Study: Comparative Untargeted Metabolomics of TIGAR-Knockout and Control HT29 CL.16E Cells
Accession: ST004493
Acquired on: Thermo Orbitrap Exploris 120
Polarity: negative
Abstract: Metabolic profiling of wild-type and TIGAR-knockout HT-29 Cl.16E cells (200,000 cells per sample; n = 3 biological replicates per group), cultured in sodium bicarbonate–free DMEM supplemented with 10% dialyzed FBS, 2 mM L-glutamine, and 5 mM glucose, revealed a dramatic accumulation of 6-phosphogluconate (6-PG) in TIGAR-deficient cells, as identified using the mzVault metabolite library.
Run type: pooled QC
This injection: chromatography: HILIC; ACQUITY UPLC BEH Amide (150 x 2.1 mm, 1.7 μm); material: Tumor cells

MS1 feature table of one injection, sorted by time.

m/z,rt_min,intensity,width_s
824.0325,7.63,1.9e5,3
902.6727,7.63,1.7e5,3
767.2279,7.63,1.7e5,6
763.2189,7.63,1.7e5,3
514.8182,7.63,1.6e5,4
849.1877,7.63,1.6e5,4
596.2857,7.63,1.4e5,4
816.2017,7.63,1.3e5,4
1030.6440,7.64,6.5e5,12
893.6798,7.64,5.9e5,7
596.7834,7.64,4.5e5,6
496.8266,7.64,3.8e5,11
554.8114,7.64,3.0e5,2
818.7115,7.64,2.8e5,4
889.3508,7.64,2.2e5,5
755.2320,7.64,2.1e5,7
490.8205,7.64,2.0e5,7
819.3750,7.64,1.9e5,3
854.0304,7.64,1.9e5,6
417.3429,7.64,1.6e5,6
965.3170,7.64,1.6e5,2
677.7466,7.64,1.4e5,4
748.0651,7.64,1.3e5,3
710.2375,7.64,1.3e5,4
924.6786,7.64,5.0e5,11
409.3557,7.64,4.9e5,4
729.4091,7.64,2.4e5,7
861.6932,7.64,2.3e5,4
955.6538,7.64,2.1e5,4
894.1832,7.64,1.9e5,6
730.7263,7.64,1.5e5,2
778.0620,7.65,3.7e5,4
835.3738,7.65,3.3e5,7
556.7935,7.65,2.3e5,9
911.3410,7.65,2.2e5,4
947.1660,7.65,1.9e5,4
722.7402,7.65,1.7e5,5
967.1605,7.65,1.7e5,3
981.9830,7.65,1.6e5,5
854.6969,7.65,1.4e5,5
735.7361,7.65,5.1e5,7
948.6654,7.65,4.8e5,9
776.7220,7.65,4.0e5,8
788.7169,7.65,3.3e5,5
669.7617,7.65,3.0e5,8
805.3771,7.65,2.4e5,6
429.8468,7.65,2.0e5,8
723.7395,7.65,1.7e5,5
760.0723,7.65,1.4e5,3
860.6964,7.66,7.2e5,10
966.6619,7.66,6.1e5,9
747.2456,7.66,4.7e5,10
999.6437,7.66,4.4e5,8
706.2588,7.66,4.2e5,6
954.6510,7.66,3.5e5,4
800.0522,7.66,3.3e5,11
775.7265,7.66,3.0e5,6
874.6974,7.66,2.4e5,9
568.3025,7.66,1.8e5,12
820.2111,7.66,1.5e5,5
842.6990,7.66,5.9e5,11
848.7017,7.66,4.0e5,5
1019.6395,7.66,3.5e5,6
959.9936,7.66,1.9e5,3
516.8287,7.66,1.3e5,3
727.2496,7.67,5.6e5,12
913.6767,7.67,5.4e5,6
813.3833,7.67,3.7e5,6
882.6930,7.67,3.0e5,14
906.0172,7.67,2.8e5,4
881.6926,7.67,2.7e5,9
902.6872,7.67,2.4e5,7
914.1799,7.67,1.7e5,5
616.7766,7.67,1.5e5,6
1020.1417,7.67,1.4e5,6
716.7537,7.67,1.2e5,3
627.7860,7.67,4.2e5,6
621.2845,7.67,4.1e5,12
534.8151,7.67,3.7e5,10
945.6799,7.67,3.3e5,3
733.7502,7.67,3.1e5,5
836.0432,7.67,3.1e5,5
884.0263,7.67,2.9e5,11
938.1838,7.67,2.8e5,9
788.2183,7.67,2.8e5,7
694.0883,7.67,2.7e5,5
832.2197,7.67,2.6e5,4
787.2243,7.67,2.4e5,5
841.2016,7.67,2.1e5,8
983.1769,7.67,2.0e5,2
464.8711,7.68,7.2e5,1
839.7137,7.68,4.8e5,5
530.8433,7.68,4.4e5,2
812.2230,7.68,3.9e5,8
570.8357,7.68,3.8e5,2
885.2013,7.68,2.9e5,7
814.0498,7.68,2.4e5,7
989.9887,7.68,2.0e5,5
872.7037,7.68,2.0e5,3
441.8932,7.68,2.0e5,3
748.2450,7.68,1.5e5,5
572.8233,7.68,1.4e5,2
819.7171,7.68,1.3e5,3
821.7188,7.69,2.8e5,15
737.7501,7.69,1.3e5,4
919.3474,7.69,4.4e5,3
715.7547,7.69,2.9e5,12
995.3140,7.69,1.6e5,4
779.2373,7.70,3.7e5,17
941.3382,7.70,3.3e5,9
927.6829,7.70,2.6e5,7
955.3348,7.70,1.8e5,3
520.8445,7.70,1.4e5,4
564.8552,7.70,1.4e5,5
670.7562,7.70,5.1e5,20
833.2131,7.70,4.8e5,7
870.6944,7.70,4.4e5,6
990.6573,7.70,2.3e5,3
766.7403,7.70,1.8e5,2
812.7384,7.70,1.8e5,2
977.3326,7.70,1.6e5,6
861.1978,7.70,1.5e5,7
934.0088,7.70,1.4e5,2
759.4061,7.71,7.2e5,7
601.7985,7.71,1.9e5,3
694.2628,7.71,4.8e5,18
992.6614,7.71,4.5e5,3
1011.9798,7.71,3.0e5,4
978.6680,7.71,2.8e5,3
628.8025,7.71,1.2e5,4
909.3670,7.72,2.3e5,3
862.7004,7.72,1.6e5,4
602.7920,7.72,1.5e5,8
1012.6516,7.72,4.1e5,12
440.8203,7.72,1.6e5,3
399.9005,7.72,1.6e5,2
726.2552,7.73,4.9e5,10
641.2812,7.73,4.6e5,14
939.1783,7.73,4.0e5,5
764.7321,7.73,3.1e5,7
687.2775,7.73,2.3e5,6
920.0137,7.73,2.1e5,6
856.7239,7.73,2.0e5,15
956.6755,7.73,1.7e5,2
465.8764,7.73,1.6e5,13
695.7619,7.73,1.6e5,3
693.7956,7.73,1.2e5,3
800.7230,7.73,7.2e5,17
737.4155,7.73,6.6e5,9
808.3935,7.73,4.2e5,3
689.4303,7.73,1.9e5,2
947.6677,7.74,6.6e5,11
833.7136,7.74,5.2e5,11
714.7536,7.74,4.0e5,13
884.6955,7.74,2.7e5,8
742.7388,7.74,2.5e5,5
993.6691,7.74,1.8e5,2
826.2307,7.74,1.6e5,2
1012.1553,7.75,2.8e5,8
498.8838,7.75,2.4e5,18
827.7331,7.75,1.9e5,3
665.8156,7.75,1.6e5,2
760.0759,7.75,2.5e5,6
750.7615,7.75,2.2e5,2
642.7804,7.75,1.9e5,12
704.7869,7.75,1.5e5,3
759.2414,7.76,4.9e5,3
992.1603,7.76,3.8e5,11
751.7558,7.76,3.7e5,5
849.3715,7.76,2.1e5,7
853.7048,7.76,6.5e5,14
832.2201,7.76,3.7e5,8
1036.1591,7.76,3.0e5,5
991.1662,7.76,2.6e5,4
570.8360,7.76,2.5e5,3
481.8547,7.76,2.3e5,13
533.8426,7.76,2.0e5,7
481.8865,7.76,1.6e5,5
601.7992,7.76,1.3e5,2
830.3831,7.77,4.0e5,8
976.6607,7.77,2.9e5,13
925.6870,7.77,2.8e5,11
899.2057,7.77,2.0e5,4
514.8418,7.77,1.8e5,5
914.6916,7.77,6.1e5,13
564.7926,7.77,5.9e5,20
800.2278,7.77,5.3e5,16
436.8437,7.77,4.9e5,9
906.1917,7.77,3.8e5,5
949.6781,7.77,2.7e5,9
568.8033,7.77,2.6e5,11
934.6776,7.77,2.4e5,10
757.7434,7.77,1.3e5,3
724.0846,7.78,6.4e5,12
727.7494,7.78,6.1e5,11
674.2671,7.78,5.1e5,18
404.8714,7.78,4.2e5,10
928.6854,7.78,4.2e5,3
879.3667,7.78,4.0e5,4
853.2100,7.78,3.9e5,6
